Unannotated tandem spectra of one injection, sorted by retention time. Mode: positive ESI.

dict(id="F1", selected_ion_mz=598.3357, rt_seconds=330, peakList=[(144.0405, 40), (146.0588, 210), (162.0543, 999), (163.0574, 105), (180.1012, 84), (190.0493, 492), (191.0507, 103), (208.0598, 534), (209.0613, 73), (355.2578, 105)])

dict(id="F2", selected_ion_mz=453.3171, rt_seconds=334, peakList=[(121.1007, 32), (149.0949, 35), (159.1156, 35), (175.1499, 34), (239.1811, 31), (333.1808, 31), (351.1787, 41), (413.2621, 55), (450.2647, 31), (453.3156, 999)])

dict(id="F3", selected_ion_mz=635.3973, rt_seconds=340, peakList=[(121.1008, 7), (147.1175, 8), (357.2773, 8), (371.2296, 7), (515.2963, 7), (563.3756, 271), (564.3785, 84), (564.4621, 7), (565.3829, 25), (635.3970, 999)])

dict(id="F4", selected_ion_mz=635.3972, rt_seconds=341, peakList=[(246.0358, 9), (333.2025, 7), (447.2905, 9), (488.2847, 9), (505.3342, 8), (563.3754, 293), (563.4603, 13), (564.3790, 94), (565.3837, 31), (635.3965, 999)])

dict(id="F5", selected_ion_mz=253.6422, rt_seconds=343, peakList=[(133.1005, 460), (160.0596, 408), (176.0772, 458), (184.1148, 515), (202.1304, 530), (206.1109, 447), (215.1180, 846), (224.1235, 999), (225.0800, 442), (233.1274, 460)])

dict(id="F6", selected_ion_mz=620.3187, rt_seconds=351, peakList=[(230.0418, 999), (393.9684, 199), (413.2653, 253), (413.9760, 122), (455.9875, 178), (475.9931, 148), (477.9879, 262), (540.0052, 720), (558.0174, 250), (620.3183, 700)])

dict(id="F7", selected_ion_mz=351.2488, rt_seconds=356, peakList=[(159.1144, 210), (202.0178, 239), (220.0276, 212), (230.0117, 428), (231.0140, 254), (248.0213, 999), (266.0338, 556), (267.0386, 217), (282.0242, 275), (351.2495, 356)])

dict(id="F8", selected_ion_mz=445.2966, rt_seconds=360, peakList=[(91.0621, 55), (151.0744, 79), (174.1271, 82), (188.1452, 57), (191.1048, 176), (306.2782, 56), (359.7161, 55), (409.1844, 61), (443.2726, 67), (445.2983, 999)])

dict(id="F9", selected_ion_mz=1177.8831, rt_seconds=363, peakList=[(339.2672, 55), (357.2789, 999), (358.2810, 237), (359.2835, 25), (375.2881, 149), (376.2920, 33), (393.2984, 14), (767.5790, 19), (785.5907, 88), (786.5934, 45)])

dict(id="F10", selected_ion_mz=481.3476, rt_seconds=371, peakList=[(261.1276, 33), (306.2784, 74), (341.1901, 32), (355.2630, 35), (431.2346, 37), (435.2444, 40), (437.2607, 202), (438.2617, 31), (445.2632, 35), (481.3488, 999)])

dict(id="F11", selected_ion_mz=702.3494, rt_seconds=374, peakList=[(293.1207, 45), (335.1308, 91), (336.1380, 68), (355.2560, 41), (357.2752, 64), (464.1695, 70), (498.1588, 78), (499.1667, 52), (644.0058, 50), (702.3482, 999)])

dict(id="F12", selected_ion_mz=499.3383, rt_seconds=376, peakList=[(173.1314, 53), (236.1437, 37), (291.2154, 38), (327.1686, 36), (415.2712, 43), (431.2572, 74), (461.7904, 58), (497.3175, 76), (497.8108, 45), (499.3375, 999)])

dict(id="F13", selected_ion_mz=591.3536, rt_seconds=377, peakList=[(116.0701, 123), (188.1438, 625), (189.1468, 164), (222.1271, 999), (223.1299, 193), (300.1425, 149), (335.2107, 572), (336.2111, 120), (363.2044, 483), (364.2099, 191)])

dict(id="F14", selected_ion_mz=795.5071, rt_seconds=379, peakList=[(91.0564, 68), (291.2003, 74), (319.2168, 69), (371.2990, 125), (497.3106, 74), (569.4073, 69), (622.0231, 87), (723.4874, 77), (793.4308, 83), (795.5073, 999)])

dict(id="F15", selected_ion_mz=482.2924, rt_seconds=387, peakList=[(182.0912, 61), (306.3563, 61), (307.2769, 82), (308.2928, 999), (309.2962, 469), (310.3081, 72), (446.2866, 63), (446.7837, 77), (463.2854, 90), (482.2950, 176)])

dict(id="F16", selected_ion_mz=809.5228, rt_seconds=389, peakList=[(214.1470, 19), (308.1334, 18), (419.2358, 18), (510.6877, 19), (569.6968, 18), (737.5014, 69), (738.4966, 51), (739.5109, 35), (807.5172, 18), (809.5234, 999)])

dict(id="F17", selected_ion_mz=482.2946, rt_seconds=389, peakList=[(263.0993, 179), (308.2935, 999), (309.2958, 557), (351.2484, 290), (367.2172, 159), (385.2253, 205), (387.2109, 172), (446.2903, 189), (463.2778, 175), (482.2960, 640)])

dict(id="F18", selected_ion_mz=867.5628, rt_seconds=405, peakList=[(117.0725, 31), (352.9579, 26), (448.9207, 22), (574.1136, 22), (591.0464, 23), (606.4615, 24), (795.5414, 72), (796.5537, 25), (797.5702, 22), (867.5635, 999)])

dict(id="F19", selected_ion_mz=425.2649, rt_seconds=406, peakList=[(121.0986, 52), (123.1173, 48), (135.1142, 67), (145.1009, 78), (149.0958, 53), (161.1365, 45), (220.9375, 47), (337.2000, 56), (355.2582, 47), (425.2650, 999)])

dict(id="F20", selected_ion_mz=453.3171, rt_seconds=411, peakList=[(95.0875, 117), (115.0379, 83), (123.0432, 107), (165.1227, 80), (177.0896, 101), (315.1913, 115), (317.1794, 72), (325.2156, 115), (413.2661, 81), (453.3160, 999)])

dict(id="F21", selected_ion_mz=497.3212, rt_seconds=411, peakList=[(80.0677, 89), (139.0258, 75), (141.0537, 82), (179.0642, 86), (181.1024, 75), (341.1737, 94), (389.8485, 74), (492.0911, 74), (495.3011, 246), (497.3214, 999)])

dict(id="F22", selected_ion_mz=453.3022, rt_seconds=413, peakList=[(107.0907, 98), (149.0958, 218), (161.1383, 197), (218.0174, 149), (263.1341, 103), (297.1469, 97), (337.2050, 111), (400.0334, 101), (414.7666, 98), (453.2957, 999)])

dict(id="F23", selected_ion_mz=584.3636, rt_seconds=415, peakList=[(119.0814, 130), (131.0719, 209), (195.1366, 161), (297.1298, 145), (317.1833, 141), (471.7640, 136), (548.3570, 471), (548.8548, 538), (558.0090, 143), (584.3620, 999)])

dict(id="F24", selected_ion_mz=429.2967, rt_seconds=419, peakList=[(141.1268, 51), (147.1162, 61), (149.0976, 59), (149.1320, 60), (175.1435, 55), (241.2020, 55), (324.3253, 53), (371.2867, 55), (427.3508, 53), (429.2946, 999)])

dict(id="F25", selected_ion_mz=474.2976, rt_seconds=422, peakList=[(149.0921, 202), (151.0782, 183), (255.1717, 172), (290.8579, 181), (297.0600, 175), (341.2030, 250), (438.2876, 545), (438.7846, 507), (439.2894, 187), (474.2938, 999)])

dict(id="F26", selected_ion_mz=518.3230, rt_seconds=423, peakList=[(187.0630, 75), (251.0633, 89), (262.1093, 76), (301.1349, 97), (307.2271, 78), (319.1992, 72), (338.9045, 78), (484.8241, 76), (489.3069, 110), (518.3215, 999)])

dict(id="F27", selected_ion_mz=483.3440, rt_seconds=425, peakList=[(90.9768, 53), (133.1083, 44), (135.0234, 43), (145.1032, 42), (271.9390, 43), (339.0437, 41), (345.2349, 48), (447.2509, 60), (481.3279, 137), (483.3422, 999)])

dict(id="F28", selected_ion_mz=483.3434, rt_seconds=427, peakList=[(155.1245, 92), (175.1356, 88), (273.1664, 149), (283.1625, 91), (292.1987, 130), (352.7190, 96), (367.8663, 89), (481.3289, 127), (481.3656, 105), (483.3416, 999)])

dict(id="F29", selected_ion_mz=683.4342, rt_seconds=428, peakList=[(236.9142, 73), (369.8730, 73), (373.4603, 82), (424.1801, 73), (426.2297, 73), (452.9607, 83), (462.2825, 74), (583.3900, 74), (644.9094, 79), (683.4336, 999)])

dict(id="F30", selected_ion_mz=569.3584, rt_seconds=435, peakList=[(170.0923, 60), (291.1734, 61), (301.1392, 82), (305.2300, 57), (455.2739, 63), (533.3385, 66), (534.3487, 64), (535.3063, 65), (540.3570, 87), (569.3566, 999)])

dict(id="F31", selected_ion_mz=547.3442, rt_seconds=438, peakList=[(117.1134, 85), (213.1778, 81), (313.1969, 90), (345.2341, 133), (397.2113, 78), (479.8078, 80), (491.3198, 108), (511.3339, 92), (518.8351, 130), (547.3438, 999)])

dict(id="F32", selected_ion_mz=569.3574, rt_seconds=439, peakList=[(101.0739, 146), (109.1017, 148), (135.1168, 134), (274.1761, 146), (293.2191, 144), (322.8606, 165), (341.2803, 132), (442.7839, 134), (563.0406, 156), (569.3561, 999)])

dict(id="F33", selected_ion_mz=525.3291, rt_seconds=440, peakList=[(135.0095, 104), (167.0749, 111), (171.0972, 104), (299.9291, 104), (481.3613, 431), (482.3763, 109), (489.3109, 164), (496.3228, 156), (496.8362, 109), (525.3290, 999)])

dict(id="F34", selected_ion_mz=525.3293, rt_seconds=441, peakList=[(80.9489, 77), (201.1613, 74), (243.0673, 70), (290.8918, 80), (301.1442, 101), (357.8600, 79), (371.2124, 105), (481.3636, 116), (496.8321, 81), (525.3293, 999)])

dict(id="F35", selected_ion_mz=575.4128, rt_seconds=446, peakList=[(145.1032, 41), (163.0931, 32), (202.1212, 30), (297.2371, 65), (317.1463, 31), (375.1970, 30), (441.0080, 31), (540.3544, 85), (540.8531, 53), (575.4105, 999)])

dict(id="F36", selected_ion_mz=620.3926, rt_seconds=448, peakList=[(331.9525, 143), (393.9698, 214), (413.9781, 180), (415.9719, 121), (455.9857, 195), (475.9924, 270), (477.9877, 422), (540.0053, 999), (558.0145, 425), (620.3906, 358)])

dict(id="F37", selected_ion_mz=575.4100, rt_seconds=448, peakList=[(264.1895, 36), (301.1371, 33), (324.9038, 34), (357.2436, 34), (410.8651, 36), (449.2284, 36), (540.3553, 99), (540.8546, 65), (548.3627, 77), (575.4108, 999)])

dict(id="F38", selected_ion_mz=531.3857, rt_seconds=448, peakList=[(135.1205, 28), (160.0532, 26), (224.2371, 26), (281.1623, 28), (467.8129, 26), (496.3298, 114), (496.8312, 105), (497.3382, 77), (512.2396, 26), (531.3846, 999)])

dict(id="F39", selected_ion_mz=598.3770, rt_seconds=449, peakList=[(108.0846, 26), (117.0940, 23), (148.1265, 26), (190.0522, 23), (481.9876, 22), (553.2625, 32), (562.8767, 24), (569.3738, 81), (569.9061, 23), (598.3785, 999)])

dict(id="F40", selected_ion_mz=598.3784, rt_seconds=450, peakList=[(86.0602, 50), (109.1038, 59), (157.1229, 42), (233.0976, 45), (301.1439, 47), (508.8480, 44), (562.3604, 46), (569.3724, 64), (569.8849, 90), (598.3792, 999)])

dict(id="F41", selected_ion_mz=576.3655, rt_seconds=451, peakList=[(83.0513, 70), (121.1008, 51), (163.0776, 54), (297.2370, 64), (369.8766, 60), (438.2606, 55), (547.3651, 64), (548.7308, 51), (549.3234, 54), (576.3643, 999)])

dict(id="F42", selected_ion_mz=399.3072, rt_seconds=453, peakList=[(115.9617, 165), (193.1560, 86), (223.9184, 100), (246.1671, 85), (261.1349, 98), (313.1967, 90), (316.9830, 94), (333.2410, 96), (355.2171, 112), (399.3060, 999)])

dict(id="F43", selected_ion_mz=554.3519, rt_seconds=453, peakList=[(89.0586, 82), (296.0716, 67), (351.8680, 69), (358.8872, 71), (359.8708, 70), (360.2556, 73), (447.2562, 130), (525.3558, 84), (525.8513, 115), (554.3497, 999)])

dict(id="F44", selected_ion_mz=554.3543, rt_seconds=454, peakList=[(273.1664, 48), (292.9059, 51), (325.1725, 47), (330.2142, 51), (331.1770, 49), (349.2303, 48), (372.2510, 46), (505.3025, 64), (525.3473, 122), (554.3503, 999)])

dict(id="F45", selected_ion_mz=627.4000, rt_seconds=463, peakList=[(301.1512, 46), (303.1456, 59), (303.1821, 48), (401.2229, 45), (598.4043, 46), (598.8908, 57), (624.0355, 181), (624.3802, 44), (625.3749, 42), (627.3994, 999)])

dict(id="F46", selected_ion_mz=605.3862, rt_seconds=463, peakList=[(87.0422, 41), (301.1491, 34), (313.2019, 30), (317.1632, 32), (331.2245, 36), (375.2061, 31), (376.2005, 31), (568.4402, 34), (576.3845, 55), (605.3857, 999)])

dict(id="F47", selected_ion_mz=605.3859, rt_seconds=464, peakList=[(108.0845, 34), (165.0876, 39), (301.1372, 39), (325.2182, 46), (331.2250, 56), (569.8705, 35), (576.3878, 64), (576.8862, 43), (577.3763, 35), (605.3856, 999)])

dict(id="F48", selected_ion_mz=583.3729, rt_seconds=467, peakList=[(132.0964, 47), (291.1801, 47), (315.1383, 48), (322.9394, 60), (329.8458, 50), (349.0026, 50), (554.3651, 116), (555.3667, 68), (558.0143, 54), (583.3746, 999)])

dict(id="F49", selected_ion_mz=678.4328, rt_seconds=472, peakList=[(99.0812, 47), (108.0842, 41), (169.0800, 41), (185.1321, 38), (190.9356, 33), (351.2538, 42), (377.2153, 35), (649.4307, 72), (650.4304, 42), (678.4313, 999)])

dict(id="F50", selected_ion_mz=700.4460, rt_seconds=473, peakList=[(87.0439, 57), (104.0412, 57), (166.1281, 57), (327.2240, 138), (341.2288, 68), (373.2346, 147), (470.8360, 59), (565.3589, 63), (671.9445, 119), (700.4461, 999)])

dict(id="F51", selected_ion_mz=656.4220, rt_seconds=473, peakList=[(117.0915, 38), (157.1191, 50), (233.1772, 44), (268.1136, 37), (378.3331, 48), (477.2577, 41), (627.4133, 61), (627.9276, 47), (628.3854, 38), (656.4177, 999)])

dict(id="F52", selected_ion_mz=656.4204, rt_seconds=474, peakList=[(103.0359, 39), (115.0709, 34), (117.0918, 35), (325.0792, 22), (361.1830, 31), (378.3365, 26), (627.4125, 75), (627.9059, 55), (627.9991, 23), (656.4197, 999)])

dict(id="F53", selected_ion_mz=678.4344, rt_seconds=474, peakList=[(115.0763, 51), (187.1255, 32), (328.2266, 31), (347.1711, 40), (351.2508, 52), (423.7010, 29), (649.4423, 67), (649.9274, 62), (670.8268, 30), (678.4316, 999)])

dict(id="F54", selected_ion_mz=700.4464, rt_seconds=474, peakList=[(90.9768, 117), (158.9709, 66), (226.9588, 63), (255.0605, 81), (327.2245, 324), (329.1204, 63), (373.2308, 124), (644.0079, 64), (671.9548, 99), (700.4465, 999)])

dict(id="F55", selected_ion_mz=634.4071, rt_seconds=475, peakList=[(99.0792, 26), (108.0864, 25), (320.1909, 26), (375.1993, 37), (433.2389, 25), (605.4123, 49), (605.9110, 61), (606.4114, 28), (608.3724, 27), (634.4059, 999)])

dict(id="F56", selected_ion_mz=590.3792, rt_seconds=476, peakList=[(147.1192, 128), (319.2632, 117), (341.2361, 150), (411.3622, 123), (554.3668, 916), (554.8676, 489), (555.3647, 326), (562.5925, 140), (587.6710, 118), (590.3788, 999)])

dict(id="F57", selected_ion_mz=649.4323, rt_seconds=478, peakList=[(103.0379, 135), (263.1177, 151), (335.2365, 133), (339.2239, 155), (348.8987, 141), (374.2380, 147), (477.2636, 137), (646.9130, 163), (647.4316, 222), (649.4346, 999)])

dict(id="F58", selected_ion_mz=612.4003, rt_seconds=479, peakList=[(106.0727, 58), (255.1590, 47), (301.1374, 64), (359.1826, 58), (496.3337, 47), (552.3648, 88), (583.3913, 104), (583.8847, 66), (603.8550, 51), (612.3924, 999)])

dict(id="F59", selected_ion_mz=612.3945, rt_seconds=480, peakList=[(82.9482, 48), (166.1282, 41), (203.1739, 42), (312.1353, 41), (331.2013, 46), (332.2421, 41), (583.3868, 127), (583.8883, 52), (584.3792, 67), (612.3929, 999)])

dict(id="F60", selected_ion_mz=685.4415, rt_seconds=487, peakList=[(153.1156, 19), (233.1715, 20), (240.9128, 19), (301.1422, 24), (371.2335, 18), (419.2276, 21), (656.4389, 30), (656.9547, 69), (657.9496, 23), (685.4413, 999)])

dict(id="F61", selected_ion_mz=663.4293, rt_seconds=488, peakList=[(108.0867, 24), (117.0917, 17), (375.2017, 26), (387.2505, 18), (389.2443, 20), (477.3070, 17), (491.2822, 21), (634.4256, 45), (634.9244, 34), (663.4285, 999)])

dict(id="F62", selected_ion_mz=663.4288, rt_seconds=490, peakList=[(175.1357, 19), (317.1557, 32), (325.2097, 26), (375.1902, 25), (491.2815, 23), (634.4243, 29), (634.9227, 60), (635.4152, 20), (635.9155, 25), (663.4273, 999)])

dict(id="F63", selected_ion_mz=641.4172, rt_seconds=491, peakList=[(120.0858, 41), (331.1673, 43), (331.2143, 47), (389.2301, 46), (581.3752, 65), (612.4061, 86), (612.9133, 58), (613.4130, 47), (622.3776, 45), (641.4142, 999)])

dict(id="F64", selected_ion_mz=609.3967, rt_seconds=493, peakList=[(165.0853, 186), (183.0983, 503), (307.1855, 474), (308.1910, 79), (325.1970, 999), (326.2018, 263), (449.2834, 210), (467.2957, 574), (468.3011, 125), (609.3984, 823)])

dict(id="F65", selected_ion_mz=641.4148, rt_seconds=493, peakList=[(117.0531, 38), (233.1807, 37), (389.2131, 49), (390.8500, 37), (429.3298, 33), (487.2827, 30), (612.4037, 69), (612.9129, 75), (613.4032, 38), (641.4130, 999)])

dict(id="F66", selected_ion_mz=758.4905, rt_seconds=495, peakList=[(117.0902, 53), (135.1227, 32), (137.1034, 32), (701.9971, 32), (722.4702, 32), (729.4884, 71), (730.0001, 34), (730.4753, 44), (738.8052, 31), (758.4871, 999)])

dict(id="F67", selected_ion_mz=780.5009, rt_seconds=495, peakList=[(99.0832, 42), (108.0895, 60), (117.0891, 109), (147.0059, 51), (157.1066, 45), (214.0087, 47), (319.1332, 52), (749.5432, 49), (778.4003, 43), (780.5030, 999)])

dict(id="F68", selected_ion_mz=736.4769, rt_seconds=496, peakList=[(99.0812, 28), (115.0743, 28), (133.0853, 35), (144.0752, 28), (347.1657, 29), (674.8026, 27), (696.4269, 29), (707.4695, 77), (728.6711, 32), (736.4760, 999)])

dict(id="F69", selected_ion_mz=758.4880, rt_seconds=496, peakList=[(117.0939, 31), (137.1080, 29), (164.9158, 34), (235.1344, 27), (297.1297, 28), (505.3189, 37), (694.9305, 29), (729.4837, 44), (755.4471, 34), (758.4880, 999)])

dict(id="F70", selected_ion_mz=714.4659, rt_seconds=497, peakList=[(99.0810, 22), (108.0853, 30), (175.1289, 29), (360.8446, 25), (602.3512, 22), (659.2836, 21), (685.4688, 32), (685.9636, 39), (711.4326, 24), (714.4606, 999)])

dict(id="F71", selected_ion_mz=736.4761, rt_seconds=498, peakList=[(103.0427, 25), (117.0910, 34), (137.1091, 22), (157.1206, 29), (175.1357, 46), (331.1992, 20), (405.2092, 21), (447.2882, 21), (707.4679, 29), (736.4761, 999)])

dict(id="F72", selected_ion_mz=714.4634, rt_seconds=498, peakList=[(79.0623, 15), (100.0890, 15), (117.0911, 35), (233.1750, 46), (361.1799, 21), (447.2899, 15), (663.4583, 24), (685.4572, 68), (685.9675, 15), (714.4625, 999)])

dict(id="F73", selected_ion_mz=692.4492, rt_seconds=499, peakList=[(90.9806, 39), (97.0673, 25), (175.1321, 26), (233.1717, 31), (663.4455, 35), (663.9620, 36), (664.4592, 37), (665.4113, 26), (669.7516, 26), (692.4477, 999)])

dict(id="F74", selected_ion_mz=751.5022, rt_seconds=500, peakList=[(103.0420, 52), (175.1488, 51), (244.1565, 64), (254.2612, 53), (344.2283, 49), (449.2284, 63), (456.8447, 52), (707.7397, 49), (714.9671, 49), (751.4955, 999)])

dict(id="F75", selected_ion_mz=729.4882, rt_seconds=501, peakList=[(88.0916, 41), (117.0925, 40), (131.0743, 46), (215.1507, 44), (248.1273, 40), (252.1423, 41), (306.2762, 48), (570.5765, 39), (692.9479, 90), (729.4862, 999)])

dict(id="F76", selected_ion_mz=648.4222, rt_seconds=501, peakList=[(163.0806, 105), (301.2099, 133), (327.2306, 114), (612.4116, 523), (612.9120, 548), (613.4189, 216), (645.4152, 144), (645.4673, 96), (646.4644, 92), (648.4248, 999)])

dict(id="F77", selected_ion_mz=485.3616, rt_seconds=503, peakList=[(90.9867, 38), (213.1411, 36), (221.0789, 36), (352.2617, 34), (439.3208, 37), (455.8277, 41), (468.3855, 43), (483.2564, 33), (483.3802, 55), (485.3627, 999)])

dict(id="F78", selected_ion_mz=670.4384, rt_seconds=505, peakList=[(117.0937, 32), (186.1191, 28), (328.2179, 26), (371.2107, 25), (389.2153, 35), (405.2413, 24), (505.2980, 41), (641.4333, 56), (641.9334, 59), (670.4412, 999)])

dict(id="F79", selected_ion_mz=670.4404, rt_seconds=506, peakList=[(117.0909, 34), (313.2010, 30), (389.2145, 25), (414.1905, 24), (417.2426, 23), (447.2894, 26), (610.0691, 30), (641.4358, 77), (641.9353, 43), (670.4397, 999)])

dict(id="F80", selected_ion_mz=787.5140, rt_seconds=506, peakList=[(95.0997, 40), (108.0859, 67), (175.1333, 37), (233.1749, 47), (625.5546, 33), (681.4085, 38), (759.0031, 42), (779.7034, 33), (783.5050, 33), (787.5153, 999)])

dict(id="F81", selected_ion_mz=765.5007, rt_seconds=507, peakList=[(103.0424, 24), (115.0747, 33), (175.1293, 36), (405.2042, 26), (434.2848, 28), (736.4983, 25), (737.0048, 32), (737.5096, 27), (738.0092, 33), (765.4981, 999)])

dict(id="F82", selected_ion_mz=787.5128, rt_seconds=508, peakList=[(87.0444, 27), (175.1311, 27), (279.2367, 27), (391.2067, 26), (392.1931, 26), (623.3509, 25), (744.1678, 26), (758.5125, 53), (759.5011, 28), (787.5092, 999)])

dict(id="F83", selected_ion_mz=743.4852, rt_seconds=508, peakList=[(99.0796, 26), (108.0920, 35), (157.1262, 29), (166.0983, 23), (175.1304, 27), (459.2674, 19), (715.4922, 22), (740.4685, 21), (740.5118, 18), (743.4855, 999)])

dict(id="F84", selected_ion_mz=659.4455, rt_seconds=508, peakList=[(115.0811, 999), (177.1151, 711), (313.1982, 691), (389.2177, 831), (389.2546, 530), (447.2512, 691), (505.3370, 496), (615.3527, 516), (621.4362, 570), (657.4790, 557)])

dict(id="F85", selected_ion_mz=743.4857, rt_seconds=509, peakList=[(99.0816, 16), (117.0918, 22), (157.1206, 17), (161.1091, 17), (447.2878, 19), (561.3452, 16), (707.9885, 15), (714.4849, 27), (714.9905, 19), (743.4854, 999)])

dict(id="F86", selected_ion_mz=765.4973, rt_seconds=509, peakList=[(115.0745, 23), (117.0903, 34), (186.1268, 32), (233.1744, 34), (327.2199, 28), (405.2120, 23), (447.2904, 34), (736.9850, 62), (743.8180, 21), (765.4977, 999)])

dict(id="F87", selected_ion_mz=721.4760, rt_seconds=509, peakList=[(97.0626, 27), (117.0896, 28), (157.1213, 31), (175.1313, 42), (197.1138, 28), (433.2427, 33), (491.2814, 33), (641.4374, 30), (692.9627, 33), (721.4709, 999)])

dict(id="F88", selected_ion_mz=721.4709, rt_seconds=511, peakList=[(109.0998, 14), (117.0918, 31), (119.0708, 28), (175.1326, 20), (331.2033, 16), (433.2382, 16), (447.2871, 16), (692.4687, 27), (692.9602, 35), (721.4706, 999)])

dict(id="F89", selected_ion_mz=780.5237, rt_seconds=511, peakList=[(87.0442, 37), (117.0920, 37), (129.0912, 41), (313.1939, 38), (373.2280, 36), (487.3209, 37), (506.3407, 36), (714.9729, 49), (777.5117, 78), (780.5208, 999)])

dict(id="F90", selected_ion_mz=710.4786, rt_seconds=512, peakList=[(103.0385, 825), (183.1091, 387), (389.2449, 380), (407.2359, 480), (425.2547, 574), (491.2768, 715), (567.3495, 999), (607.3640, 690), (608.3694, 419), (707.4725, 435)])

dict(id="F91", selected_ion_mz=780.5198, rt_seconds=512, peakList=[(99.0773, 61), (108.0846, 80), (175.1360, 49), (327.2300, 51), (331.7297, 43), (373.2376, 55), (726.4717, 49), (743.4872, 48), (776.9838, 52), (780.5206, 999)])

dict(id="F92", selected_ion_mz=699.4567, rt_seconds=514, peakList=[(99.0760, 55), (108.0845, 55), (117.0950, 57), (144.0800, 57), (158.9621, 53), (301.1400, 51), (327.2218, 57), (389.2482, 67), (670.4671, 70), (699.4564, 999)])

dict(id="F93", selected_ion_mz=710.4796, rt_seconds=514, peakList=[(103.0397, 595), (115.0722, 999), (179.1021, 487), (491.2746, 838), (549.3254, 648), (550.3220, 697), (607.3715, 877), (641.4167, 614), (665.4000, 702), (707.4455, 585)])

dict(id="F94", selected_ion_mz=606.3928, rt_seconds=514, peakList=[(108.0825, 106), (115.0735, 111), (165.1022, 103), (323.2110, 105), (327.2253, 182), (447.2911, 114), (513.3288, 148), (604.3849, 107), (604.4307, 106), (606.3920, 999)])

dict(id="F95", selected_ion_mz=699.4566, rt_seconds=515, peakList=[(117.0897, 44), (389.2128, 45), (389.2518, 26), (447.2943, 26), (505.3119, 30), (639.4144, 41), (670.4502, 71), (670.9580, 55), (671.4639, 50), (699.4561, 999)])

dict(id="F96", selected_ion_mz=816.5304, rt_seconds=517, peakList=[(87.0449, 35), (117.0912, 50), (158.1124, 33), (195.1477, 31), (204.1555, 33), (215.1502, 33), (417.2604, 37), (634.5025, 31), (693.6474, 32), (816.5297, 999)])

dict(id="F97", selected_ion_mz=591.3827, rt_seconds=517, peakList=[(103.0420, 86), (158.9810, 87), (295.1490, 87), (302.1504, 86), (375.2411, 87), (499.2967, 92), (589.0223, 134), (589.3865, 100), (589.4274, 110), (591.3804, 999)])

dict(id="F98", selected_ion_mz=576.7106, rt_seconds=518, peakList=[(135.1204, 111), (144.0752, 120), (301.1422, 104), (331.2115, 152), (342.2210, 151), (381.2959, 122), (417.2441, 112), (483.3501, 107), (574.3562, 167), (576.7048, 999)])

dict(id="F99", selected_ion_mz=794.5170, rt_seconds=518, peakList=[(103.0388, 24), (175.1347, 28), (389.2461, 26), (390.2451, 24), (563.3672, 21), (765.5193, 33), (766.0281, 30), (791.5119, 22), (792.1855, 22), (794.5168, 999)])

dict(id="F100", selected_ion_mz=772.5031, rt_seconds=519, peakList=[(108.0866, 43), (117.0891, 31), (147.0638, 32), (175.1333, 34), (176.1342, 32), (244.1627, 38), (300.8812, 33), (635.4144, 29), (744.0037, 36), (772.5031, 999)])

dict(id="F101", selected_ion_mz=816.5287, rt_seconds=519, peakList=[(90.9787, 33), (115.0730, 30), (117.0912, 95), (157.1241, 32), (161.1202, 31), (175.1296, 42), (233.1749, 71), (333.1636, 33), (624.4029, 31), (816.5278, 999)])

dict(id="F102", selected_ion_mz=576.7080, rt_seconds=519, peakList=[(196.1210, 111), (240.9212, 145), (301.1426, 132), (328.2268, 136), (389.2522, 119), (447.2833, 108), (476.3071, 124), (505.2982, 152), (573.3890, 152), (576.7032, 999)])

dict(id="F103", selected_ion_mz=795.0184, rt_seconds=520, peakList=[(347.1709, 38), (389.2494, 40), (445.2811, 35), (463.2500, 34), (757.9930, 34), (761.4985, 38), (765.5178, 68), (792.6835, 45), (793.4941, 49), (795.0189, 999)])

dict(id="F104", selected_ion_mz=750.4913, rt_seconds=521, peakList=[(108.0843, 43), (117.0909, 35), (233.1764, 31), (389.2520, 50), (722.0083, 29), (747.4799, 62), (747.8221, 58), (748.1583, 36), (748.4772, 58), (750.4933, 999)])

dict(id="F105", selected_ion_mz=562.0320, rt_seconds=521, peakList=[(103.0401, 136), (167.8753, 129), (240.9166, 188), (242.0722, 126), (390.2455, 160), (447.2990, 148), (534.3309, 139), (541.3726, 132), (559.3845, 206), (562.0327, 999)])

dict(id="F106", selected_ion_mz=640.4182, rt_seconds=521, peakList=[(255.0546, 81), (265.1729, 76), (382.8429, 78), (390.8702, 103), (462.7534, 78), (495.5641, 80), (521.3450, 105), (580.7256, 92), (637.4004, 86), (640.4174, 999)])

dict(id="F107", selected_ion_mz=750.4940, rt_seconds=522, peakList=[(115.0758, 21), (331.2051, 20), (389.2507, 19), (721.4929, 37), (722.4894, 17), (747.4813, 61), (747.8176, 52), (748.1547, 52), (748.4905, 27), (750.4941, 999)])

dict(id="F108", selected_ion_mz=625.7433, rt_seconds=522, peakList=[(477.9915, 48), (478.9920, 55), (540.0120, 71), (541.0135, 76), (558.0208, 51), (559.0143, 59), (622.0312, 339), (623.0327, 999), (624.0368, 208), (625.7375, 211)])

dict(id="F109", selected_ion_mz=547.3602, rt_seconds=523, peakList=[(161.0940, 226), (218.9373, 370), (300.8935, 259), (319.1835, 274), (331.2085, 256), (344.8087, 265), (345.2075, 235), (447.3023, 286), (545.3630, 352), (547.3566, 999)])

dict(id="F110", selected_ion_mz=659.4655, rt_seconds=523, peakList=[(117.0894, 460), (233.1749, 455), (371.2425, 330), (389.2531, 999), (445.2814, 348), (447.2910, 829), (505.3336, 425), (563.3761, 338), (621.4223, 646), (622.4262, 333)])

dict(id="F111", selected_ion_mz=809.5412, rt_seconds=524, peakList=[(80.9564, 41), (105.0682, 35), (157.1322, 35), (198.9773, 33), (203.1039, 32), (493.2934, 37), (667.4191, 33), (806.1569, 32), (807.5925, 35), (809.5411, 999)])

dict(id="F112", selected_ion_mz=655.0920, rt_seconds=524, peakList=[(97.0730, 121), (117.0945, 141), (371.2457, 148), (448.2910, 116), (505.3303, 126), (563.3737, 168), (596.0692, 110), (600.0532, 123), (653.4531, 125), (655.0931, 999)])

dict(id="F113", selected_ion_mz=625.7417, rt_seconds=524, peakList=[(290.9280, 69), (455.9870, 75), (478.9985, 44), (540.0139, 68), (541.0098, 113), (607.3860, 45), (622.0305, 404), (623.0346, 999), (624.0335, 227), (625.7441, 220)])

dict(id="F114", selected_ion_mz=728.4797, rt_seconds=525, peakList=[(103.0391, 45), (108.0834, 70), (313.2052, 42), (389.2096, 44), (505.3430, 43), (699.4705, 37), (699.9818, 70), (703.7928, 72), (704.1208, 39), (728.4801, 999)])

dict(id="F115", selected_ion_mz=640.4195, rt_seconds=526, peakList=[(117.0892, 144), (118.0954, 175), (154.9246, 310), (195.1207, 128), (313.2064, 130), (364.7271, 125), (371.2477, 131), (636.0582, 130), (637.3367, 147), (640.4183, 999)])

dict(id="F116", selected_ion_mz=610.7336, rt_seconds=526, peakList=[(117.0908, 100), (133.0869, 71), (221.1348, 93), (331.2119, 72), (389.2513, 124), (437.2343, 77), (607.3963, 90), (608.0420, 169), (609.0339, 91), (610.7329, 999)])

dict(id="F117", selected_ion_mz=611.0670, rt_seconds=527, peakList=[(87.0461, 85), (117.0915, 96), (331.2057, 62), (338.0825, 60), (371.2425, 65), (389.2537, 77), (495.2807, 66), (512.0247, 59), (608.3821, 109), (611.0666, 999)])

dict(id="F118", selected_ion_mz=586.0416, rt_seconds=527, peakList=[(108.0869, 132), (172.1132, 88), (219.0965, 86), (376.0705, 90), (389.2457, 127), (447.2950, 96), (549.3245, 90), (558.0149, 100), (567.3773, 95), (586.0410, 999)])

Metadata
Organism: Mus musculus
Acquired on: maXis
This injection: time: day after treatment: d8; method: C18 reverse phase, positive ESI LC-MS/MS; treatment stage: Post-treatment; treatment: 3SL in drinking water; material: feces
Tags: Metabolomics
Repository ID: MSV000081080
